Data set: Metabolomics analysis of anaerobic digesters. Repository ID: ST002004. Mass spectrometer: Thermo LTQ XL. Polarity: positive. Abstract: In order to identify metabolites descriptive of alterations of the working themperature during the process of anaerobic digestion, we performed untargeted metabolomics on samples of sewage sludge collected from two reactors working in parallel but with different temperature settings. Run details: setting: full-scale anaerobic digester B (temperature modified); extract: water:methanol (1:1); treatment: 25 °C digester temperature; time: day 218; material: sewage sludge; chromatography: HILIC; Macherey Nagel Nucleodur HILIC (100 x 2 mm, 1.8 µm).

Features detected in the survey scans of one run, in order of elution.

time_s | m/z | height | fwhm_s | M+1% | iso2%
1387 | 118.086 | 1.1e5 | 46 | - | -
1387 | 176.139 | 5.5e4 | 131 | - | -
1387 | 192.141 | 3.1e4 | 29 | - | -
1388 | 165.109 | 2.7e5 | 4 | - | -
1388 | 74.096 | 9.1e4 | 110 | - | -
1388 | 112.895 | 1.9e4 | 28 | - | -
1388 | 281.188 | 1.0e4 | 34 | - | -
1389 | 166.106 | 1.6e5 | 54 | - | -
1390 | 165.109 | 2.7e5 | 13 | - | -
1390 | 356.352 | 9.5e3 | 21 | - | -
1390 | 199.188 | 9.2e3 | 5 | - | -
1390 | 372.347 | 8.7e3 | 99 | - | -
1390 | 459.349 | 8.6e3 | 11 | - | -
1391 | 166.116 | 9.3e3 | 27 | - | -
1391 | 124.095 | 8.9e3 | 10 | - | -
1392 | 59.059 | 1.8e4 | 11 | - | -
1393 | 117.113 | 6.7e4 | 36 | - | -
1393 | 166.114 | 1.7e4 | 40 | - | -
1393 | 204.995 | 8.4e3 | 24 | - | -
1394 | 178.125 | 1.9e4 | 16 | - | -
1395 | 96.921 | 1.2e4 | 61 | - | -
1396 | 120.966 | 2.2e4 | 35 | - | -
1396 | 166.112 | 1.3e4 | 19 | - | -
1397 | 124.086 | 1.4e4 | 11 | - | -
1397 | 268.096 | 1.2e4 | 16 | - | -
1397 | 158.012 | 9.3e3 | 34 | - | -
1397 | 151.096 | 8.6e3 | 53 | - | -
1397 | 66.150 | 8.5e3 | 55 | - | -
1397 | 95.060 | 8.3e3 | 29 | - | -
1397 | 64.015 | 2.5e5 | 5 | - | -
1397 | 112.895 | 2.2e4 | 13 | - | -
1397 | 222.163 | 1.6e4 | 13 | - | -
1398 | 164.113 | 5.5e4 | 6 | - | -
1398 | 590.425 | 8.8e3 | 36 | - | -
1398 | 207.159 | 7.9e3 | 20 | - | -
1399 | 286.107 | 1.6e4 | 44 | - | -
1399 | 105.042 | 9.5e3 | 33 | - | -
1399 | 163.968 | 8.6e3 | 37 | - | -
1400 | 286.119 | 2.4e4 | 12 | - | -
1401 | 123.091 | 3.4e5 | 13 | - | -
